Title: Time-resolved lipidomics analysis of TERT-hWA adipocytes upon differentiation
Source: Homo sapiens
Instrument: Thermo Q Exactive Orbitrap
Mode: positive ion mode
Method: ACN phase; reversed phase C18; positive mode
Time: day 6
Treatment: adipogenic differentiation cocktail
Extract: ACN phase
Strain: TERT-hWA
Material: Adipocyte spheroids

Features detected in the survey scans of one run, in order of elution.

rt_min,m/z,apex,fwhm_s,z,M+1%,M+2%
0.23,548.8288,1.3e4,11,-,-,-
0.23,274.2379,1.1e4,29,-,-,-
0.28,294.2279,1.4e4,29,-,-,-
0.32,329.3248,1.3e4,16,-,-,-
0.32,379.3614,1.0e4,19,-,-,-
0.36,365.3459,1.3e4,27,-,-,-
0.41,324.2370,1.3e4,24,-,-,-
0.41,293.2882,1.3e4,19,-,-,-
0.41,416.8646,1.1e4,24,-,-,-
0.45,326.2323,1.2e4,19,-,-,-
0.54,400.1679,1.1e4,27,-,-,-
0.63,298.2454,1.1e4,19,-,-,-
0.81,313.2350,7.7e4,32,-,-,-
0.85,311.1467,1.4e5,18,-,-,-
0.85,310.2227,1.3e5,18,-,-,-
0.85,317.1147,1.3e5,24,-,-,-
0.85,328.2335,1.3e5,8,-,-,-
0.85,386.2389,1.2e5,13,-,-,-
0.85,300.1826,1.1e5,13,-,-,-
0.85,425.2151,1.0e5,32,-,-,-
0.85,313.1623,1.0e5,18,-,-,-
0.85,254.1601,9.5e4,16,-,-,-
0.85,299.1257,9.0e4,11,-,-,-
0.85,351.1781,8.9e4,11,-,-,-
0.85,311.2558,7.8e4,27,-,-,-
0.85,305.2452,6.2e4,27,-,-,-
0.90,322.2379,1.5e5,8,-,-,-
0.90,297.1675,1.3e5,13,-,-,-
0.90,296.2433,1.3e5,13,-,-,-
0.90,337.1986,1.2e5,11,-,-,-
0.90,291.1568,1.2e5,13,-,-,-
0.90,294.1548,1.2e5,21,-,-,-
0.90,293.1959,1.1e5,8,-,-,-
0.90,292.2120,9.2e4,19,-,-,-
0.90,286.9583,8.9e4,16,-,-,-
0.90,261.1462,7.6e4,13,-,-,-
0.90,290.2327,7.4e4,16,-,-,-
0.90,321.1673,7.1e4,11,-,-,-
0.90,260.1859,6.9e4,43,-,-,-
0.90,258.1702,6.6e4,16,-,-,-
0.90,355.2814,6.5e4,16,-,-,-
0.90,309.1467,5.9e4,11,-,-,-
0.90,393.2249,4.7e4,13,-,-,-
0.94,257.1726,1.2e5,13,-,-,-
0.94,351.2146,1.0e5,13,-,-,-
0.94,263.1621,8.5e4,11,-,-,-
0.94,307.1882,7.2e4,14,-,-,-
0.94,349.1988,5.2e4,13,-,-,-
0.94,311.2207,4.8e4,46,-,-,-
0.99,251.1626,1.5e5,24,-,-,-
0.99,298.2377,8.9e4,14,-,-,-
0.99,270.2064,8.7e4,16,-,-,-
0.99,275.1621,8.3e4,14,-,-,-
0.99,345.2035,5.8e4,16,-,-,-
0.99,305.1721,5.0e4,24,-,-,-
0.99,319.2256,4.9e4,35,-,-,-
1.03,277.1419,1.1e5,19,-,-,-
1.03,272.2222,8.5e4,43,-,-,-
1.03,286.2378,8.0e4,38,-,-,-
1.03,321.2043,8.0e4,16,-,-,-
1.03,309.2042,7.9e4,40,-,-,-
1.03,281.2110,7.4e4,24,-,-,-
1.03,289.1775,6.4e4,14,-,-,-
1.03,265.1788,5.6e4,25,-,-,-
1.03,284.2222,5.4e4,24,-,-,-
1.03,302.2327,4.6e4,38,-,-,-
1.03,327.1928,4.6e4,24,-,-,-
1.03,310.2373,4.1e4,46,-,-,-
1.08,258.2066,1.0e5,19,-,-,-
1.08,322.2583,9.4e4,16,-,-,-
1.08,377.2091,8.7e4,11,1,40,-
1.08,616.4638,8.6e4,8,-,-,-
1.08,255.1956,8.3e4,24,-,-,-
1.08,316.2484,6.4e4,41,-,-,-
1.08,359.2189,5.2e4,14,-,-,-
1.08,326.2325,4.5e4,22,-,-,-
1.08,285.2057,4.4e4,22,-,-,-
1.08,344.2431,4.1e4,38,-,-,-
1.12,283.1901,6.1e4,32,-,-,-
1.12,354.2638,5.8e4,32,-,-,-
1.12,514.6706,5.0e4,11,-,-,-
1.12,382.2956,4.3e4,27,-,-,-
1.12,352.2483,3.4e4,38,-,-,-
1.17,294.2640,1.3e5,11,-,-,-
1.17,456.7115,7.6e4,19,-,-,-
1.17,322.2226,6.5e4,24,-,-,-
1.17,398.7522,6.2e4,24,-,-,-
1.17,454.7141,6.0e4,14,-,-,-
1.17,303.1944,5.4e4,27,-,-,-
1.17,396.7553,5.4e4,24,-,-,-
1.17,286.2013,5.3e4,40,-,-,-
1.17,458.7088,4.9e4,19,-,-,-
1.17,342.7901,2.7e4,19,-,-,-
1.22,314.2325,1.1e5,19,-,-,-
1.22,342.2639,1.1e5,16,-,-,-
1.22,340.7934,9.3e4,32,-,-,-
1.22,342.2275,8.1e4,14,-,-,-
1.22,296.2226,6.1e4,27,-,-,-
1.22,340.2486,6.0e4,35,-,-,-
1.22,408.7811,5.2e4,30,-,-,-
